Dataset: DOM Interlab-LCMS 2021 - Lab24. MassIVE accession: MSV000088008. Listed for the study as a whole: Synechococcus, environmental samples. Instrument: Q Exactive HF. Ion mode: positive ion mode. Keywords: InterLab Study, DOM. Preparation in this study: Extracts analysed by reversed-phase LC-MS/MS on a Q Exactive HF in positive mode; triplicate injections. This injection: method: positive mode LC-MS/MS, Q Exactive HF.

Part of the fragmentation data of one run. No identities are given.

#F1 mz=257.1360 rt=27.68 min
strong (>30%): 257.1365
medium (5-30%): 129.0637
weak (<5%): 64.9702

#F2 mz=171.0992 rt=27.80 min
strong (>30%): 171.0993
medium (5-30%): 69.0701 83.0857 107.0858 125.0962 153.0911 111.0441 121.0222 135.0213
weak (<5%): 62.9178

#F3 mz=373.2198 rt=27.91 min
strong (>30%): 373.2198
medium (5-30%): 219.8663 109.9084 265.8670 134.8471 195.1601 240.0840 88.9181
weak (<5%): 62.0220 85.9185

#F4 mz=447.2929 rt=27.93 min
strong (>30%): 447.2925
medium (5-30%): 217.0845 149.0235 118.1544 315.8543 284.7571
weak (<5%): 294.6964 201.0716 118.1589 95.0729

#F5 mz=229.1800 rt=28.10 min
strong (>30%): 217.2515 217.2398 215.1647 151.1484 150.0867 108.0446 60.0161

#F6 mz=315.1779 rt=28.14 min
strong (>30%): 315.1781
weak (<5%): 131.9722 161.0543 220.7474 116.8509 126.8903 262.2945 63.0417

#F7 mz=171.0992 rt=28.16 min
strong (>30%): 171.0993
medium (5-30%): 153.0913 135.1170 83.0856
weak (<5%): 89.0711 110.0387 107.0856 106.9941 60.8929 140.1071 132.0792

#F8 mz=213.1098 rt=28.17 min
strong (>30%): 213.1101
medium (5-30%): 155.9436 70.0435 56.8917

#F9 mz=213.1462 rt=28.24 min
strong (>30%): 213.1464
medium (5-30%): 168.1872
weak (<5%): 77.0489 139.0745 150.8466

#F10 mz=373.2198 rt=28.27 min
strong (>30%): 373.2197 215.8306
medium (5-30%): 340.7565 96.1044
weak (<5%): 95.1053 84.0888 304.1200

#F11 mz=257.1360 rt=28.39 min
strong (>30%): 257.1367
medium (5-30%): 164.9580 217.9161 110.9664

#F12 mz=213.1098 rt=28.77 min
strong (>30%): 213.1102
medium (5-30%): 166.9767 85.9928 81.0700 56.0567

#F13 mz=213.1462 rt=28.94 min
strong (>30%): 213.1465
medium (5-30%): 60.9770 189.9964

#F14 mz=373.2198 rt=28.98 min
strong (>30%): 373.2202
medium (5-30%): 230.2921
weak (<5%): 175.9355

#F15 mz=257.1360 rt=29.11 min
strong (>30%): 257.1364
medium (5-30%): 218.0432 228.8643

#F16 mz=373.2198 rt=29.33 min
strong (>30%): 373.2199
medium (5-30%): 216.1251 286.7965 115.0110 287.8322

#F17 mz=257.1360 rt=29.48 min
strong (>30%): 257.1363
medium (5-30%): 217.9962 218.0075 128.9020 195.9206 85.0273

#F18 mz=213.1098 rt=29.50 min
strong (>30%): 213.1099
medium (5-30%): 189.1319 119.9673

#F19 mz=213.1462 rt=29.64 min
strong (>30%): 213.1466
medium (5-30%): 93.0700 180.1371

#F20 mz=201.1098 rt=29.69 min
strong (>30%): 201.1105
medium (5-30%): 123.1170 151.0758 123.0804 121.9254 71.9403 96.0209 83.8759 53.0624

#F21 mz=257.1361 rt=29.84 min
strong (>30%): 257.1364
medium (5-30%): 218.0362 180.9150 59.0906 222.8427

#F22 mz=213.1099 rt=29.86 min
strong (>30%): 213.1101
medium (5-30%): 153.0914 115.1041 64.9642

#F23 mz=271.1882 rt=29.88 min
strong (>30%): 271.1883
weak (<5%): 205.0215 128.1350 253.0945 95.0746 116.9785 95.9558

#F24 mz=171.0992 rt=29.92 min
strong (>30%): 171.0994
medium (5-30%): 89.0711 154.0866 153.0908 153.1027 142.8813 72.0446
weak (<5%): 109.1009 100.0175 145.0322 131.0439

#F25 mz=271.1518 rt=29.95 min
strong (>30%): 271.1522
medium (5-30%): 124.0764 168.1821 71.9405 77.0333

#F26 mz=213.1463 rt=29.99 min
strong (>30%): 213.1464
weak (<5%): 143.5462 71.8182 127.6803 207.5052 66.7077 110.1082 115.6408 60.6411 50.3693 63.7873

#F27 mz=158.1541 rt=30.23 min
strong (>30%): 158.1541
medium (5-30%): 102.0914

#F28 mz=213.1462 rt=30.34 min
strong (>30%): 213.1465
medium (5-30%): 139.0483 118.1010 69.0701

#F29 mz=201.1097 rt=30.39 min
strong (>30%): 201.1104
medium (5-30%): 123.1170
weak (<5%): 60.8963 176.9371 104.1271 151.1116 75.0592 52.0081

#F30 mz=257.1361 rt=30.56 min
strong (>30%): 257.1362
medium (5-30%): 144.1454
weak (<5%): 134.9736 151.0216
